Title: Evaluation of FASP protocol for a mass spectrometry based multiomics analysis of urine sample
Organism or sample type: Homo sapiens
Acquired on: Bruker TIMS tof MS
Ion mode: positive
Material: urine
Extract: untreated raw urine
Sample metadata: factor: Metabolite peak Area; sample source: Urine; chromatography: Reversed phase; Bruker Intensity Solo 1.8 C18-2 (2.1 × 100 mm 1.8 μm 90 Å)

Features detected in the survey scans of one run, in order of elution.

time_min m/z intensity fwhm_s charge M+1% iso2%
0.03 61.039 1.8e3 1 - - -
0.05 338.337 3.3e3 0 - - -
0.05 431.173 1.9e3 0 - - -
0.05 279.225 5.6e3 0 1 18 -
0.05 442.863 4.6e3 5 - - -
0.05 678.892 2.2e3 4 - - -
0.05 397.224 9.6e3 1 1 20 -
0.05 307.256 7.9e3 0 1 22 -
0.05 669.170 7.7e3 1 1 23 -
0.05 709.125 7.3e3 1 1 26 -
0.05 601.184 6.7e3 1 1 24 -
0.05 777.112 5.6e3 1 1 27 -
0.05 359.214 5.5e3 3 1 32 -
0.05 135.001 5.5e3 2 - - -
0.05 474.933 5.1e3 2 - - -
0.05 441.291 5.0e3 1 - - -
0.05 841.962 5.0e3 1 - - -
0.05 807.968 4.5e3 1 - - -
0.05 943.942 4.5e3 1 1 27 -
0.05 845.098 4.5e3 1 1 34 -
0.05 913.084 4.5e3 1 1 31 -
0.05 349.303 4.3e3 1 1 34 -
0.05 505.167 4.1e3 1 1 25 -
0.05 277.137 4.0e3 1 - - -
0.05 425.151 4.0e3 2 - - -
0.05 981.072 3.7e3 1 1 28 -
0.05 453.155 3.7e3 1 1 31 -
0.05 83.020 3.3e3 2 - - -
0.05 319.183 3.1e3 1 - - -
0.05 610.906 2.8e3 3 - - -
0.05 585.440 2.8e3 1 - - -
0.05 389.260 2.7e3 1 - - -
0.05 957.957 2.6e3 1 - - -
0.05 321.272 2.5e3 1 1 27 -
0.05 787.990 2.4e3 1 2 54 -
0.05 842.464 2.4e3 1 - - -
0.05 991.949 2.4e3 1 - - -
0.05 361.229 2.4e3 1 - - -
0.05 250.174 2.4e3 1 - - -
0.05 1011.928 2.3e3 1 - - -
0.05 746.878 2.3e3 5 - - -
0.05 577.450 2.2e3 1 1 48 -
0.05 321.236 2.1e3 1 - - -
0.05 349.136 2.1e3 1 - - -
0.05 944.442 2.0e3 1 2 59 -
0.05 287.193 2.0e3 1 - - -
0.05 345.235 1.9e3 2 - - -
0.05 374.297 1.9e3 2 - - -
0.05 607.456 1.9e3 1 - - -
0.05 753.998 1.8e3 1 - - -
0.05 1009.103 1.8e3 1 - - -
0.05 332.287 1.8e3 1 - - -
0.05 317.203 1.7e3 1 - - -
0.05 365.297 9.8e3 1 1 24 -
0.05 419.271 9.7e3 2 1 33 -
0.05 307.111 8.6e3 2 - - -
0.05 553.451 8.3e3 1 1 34 -
0.05 463.296 5.8e3 1 1 31 -
0.05 875.955 4.7e3 1 2 54 -
0.05 299.157 4.4e3 2 1 28 -
0.05 737.156 4.3e3 1 1 34 -
0.05 353.261 4.0e3 2 1 30 -
0.05 773.975 3.6e3 1 - - -
0.05 569.445 3.6e3 1 1 48 -
0.05 306.890 3.5e3 6 - - -
0.05 805.143 3.5e3 1 1 28 -
0.05 497.389 3.3e3 1 1 33 -
0.05 855.977 3.3e3 1 2 53 -
0.05 977.935 3.1e3 1 1 29 -
0.05 533.197 3.0e3 1 - - -
0.05 1045.921 2.8e3 1 - - -
0.05 889.971 2.8e3 1 2 59 -
0.05 392.308 2.8e3 1 - - -
0.05 381.292 2.7e3 2 - - -
0.05 277.100 2.7e3 1 - - -
0.05 425.130 2.6e3 2 - - -
0.05 275.121 2.6e3 2 - - -
0.05 941.116 2.6e3 1 - - -
0.05 159.965 2.4e3 3 - - -
0.05 873.129 2.4e3 1 - - -
0.05 1079.914 2.1e3 1 - - -
0.05 910.450 2.0e3 1 - - -
0.05 1113.908 2.0e3 1 - - -
0.05 1049.059 1.9e3 1 - - -
0.05 808.469 1.7e3 1 - - -
0.05 909.948 4.4e3 1 1 23 -
0.05 821.983 2.9e3 1 - - -
0.05 406.947 2.8e3 4 - - -
0.05 507.322 2.8e3 2 1 38 -
0.05 923.963 2.6e3 1 - - -
0.05 394.323 2.1e3 1 - - -
0.05 403.240 2.1e3 6 - - -
0.05 739.982 2.1e3 1 2 51 -
0.05 376.313 1.9e3 1 - - -
0.05 304.295 1.8e3 2 - - -
0.05 571.426 2.8e3 1 1 38 -
0.05 567.430 2.4e3 1 1 51 -
0.06 635.870 9.2e3 4 1 46 -
0.06 894.831 2.0e3 3 - - -
0.06 908.816 1.8e3 5 - - -
0.06 432.912 7.2e3 3 - - -
0.06 227.373 5.0e3 2 - - -
0.06 216.919 2.1e3 3 - - -
0.06 668.860 5.9e3 3 - - -
0.06 242.922 5.1e3 3 - - -
0.06 772.844 3.6e3 4 - - -
0.06 1009.794 3.0e3 3 - - -
0.06 692.824 2.6e3 3 - - -
0.06 907.146 2.4e3 3 - - -
0.06 771.341 7.4e3 3 2 147 -
0.06 1077.280 4.4e3 3 1 21 -
0.06 703.354 3.4e3 3 - - -
0.06 1077.781 2.6e3 3 - - -
0.06 352.892 2.4e3 3 - - -
0.06 1144.765 8.2e3 3 1 28 -
0.06 228.952 8.0e3 3 - - -
0.06 952.136 5.6e3 3 - - -
0.06 1065.447 4.4e3 3 1 19 -
0.06 952.471 2.7e3 3 - - -
0.06 1280.737 2.5e3 3 - - -
0.06 542.919 2.3e3 3 - - -
0.06 799.818 2.3e3 3 - - -
0.06 1088.777 1.9e3 3 - - -
0.06 1179.093 1.8e3 2 - - -
0.06 446.881 1.8e3 3 - - -
0.06 901.797 1.8e3 3 - - -
0.06 907.314 8.5e3 3 2 92 -
0.06 737.347 6.6e3 3 2 47 -
0.06 1020.122 5.6e3 3 - - -
0.06 1179.260 2.8e3 3 - - -
0.06 1043.453 2.2e3 3 - - -
0.06 861.487 2.1e3 3 - - -
0.07 499.897 8.8e3 3 1 46 -
0.07 941.307 7.8e3 3 - - -
0.07 378.895 2.1e3 2 - - -
0.07 1066.116 1.9e3 3 - - -
0.07 1212.751 4.5e3 3 - - -
0.07 929.474 4.8e3 3 - - -
0.07 975.133 3.1e3 3 - - -
0.07 1179.761 2.8e3 3 - - -
0.07 275.142 2.8e3 2 - - -
0.07 1133.434 2.8e3 3 - - -
0.07 1111.106 2.4e3 3 - - -
0.07 998.129 2.1e3 3 - - -
0.07 826.845 2.1e3 4 - - -
0.07 792.852 2.1e3 3 - - -
0.07 997.460 5.5e3 3 - - -
0.07 1145.266 3.5e3 3 1 23 -
0.07 261.127 2.9e3 7 - - -
0.07 420.879 2.6e3 3 - - -
0.07 975.467 1.9e3 3 - - -
0.07 568.885 4.4e3 3 - - -
0.07 860.838 2.3e3 4 - - -
0.07 975.300 6.3e3 3 - - -
0.07 1043.287 5.1e3 4 2 99 -
0.07 805.835 4.9e3 3 - - -
0.07 1088.444 3.1e3 2 - - -
0.07 1020.457 2.8e3 3 1 24 -
0.07 952.805 2.1e3 3 - - -
0.07 323.105 1.9e3 2 - - -
0.07 1009.294 5.5e3 3 - - -
0.07 884.150 3.5e3 3 - - -
0.07 840.830 3.5e3 4 - - -
0.07 624.838 2.2e3 4 - - -
0.07 444.859 2.0e3 5 - - -
0.08 1043.119 3.2e3 2 - - -
0.08 1065.781 2.9e3 3 - - -
0.08 997.795 2.9e3 3 - - -
0.08 365.100 2.7e3 3 - - -
0.08 1213.252 2.0e3 3 - - -
0.08 1246.744 5.8e3 3 - - -
0.08 1111.274 4.0e3 4 - - -
0.08 1156.096 2.8e3 3 - - -
0.08 929.808 2.2e3 3 - - -
0.08 646.822 1.9e3 5 - - -
0.08 1088.109 3.8e3 3 - - -
0.08 867.804 2.1e3 3 - - -
0.08 1133.769 2.0e3 3 - - -
0.08 833.811 2.3e3 3 - - -
0.08 1111.439 1.8e3 2 - - -
0.08 1020.792 1.9e3 3 - - -
0.09 760.811 1.9e3 4 - - -
0.11 288.918 2.7e3 6 - - -
0.11 245.096 1.8e3 6 - - -
0.12 217.101 2.1e3 6 - - -
0.32 441.315 2.1e3 28 - - -
0.45 397.289 1.9e3 26 - - -
0.58 485.340 1.9e3 31 - - -
0.68 205.021 2.9e3 4 - - -
0.69 189.044 2.8e3 5 - - -
0.69 177.004 2.7e3 6 - - -
0.69 145.032 2.5e3 5 - - -
0.70 319.000 3.5e3 7 - - -
0.71 250.935 2.6e3 4 - - -
0.71 234.178 2.5e3 6 - - -
0.72 40.969 9.0e3 6 - - -
0.72 187.079 7.2e3 6 - - -
0.72 189.094 7.0e3 6 1 22 16
0.72 261.002 6.4e3 6 1 27 24
0.72 69.982 6.4e3 6 - - -
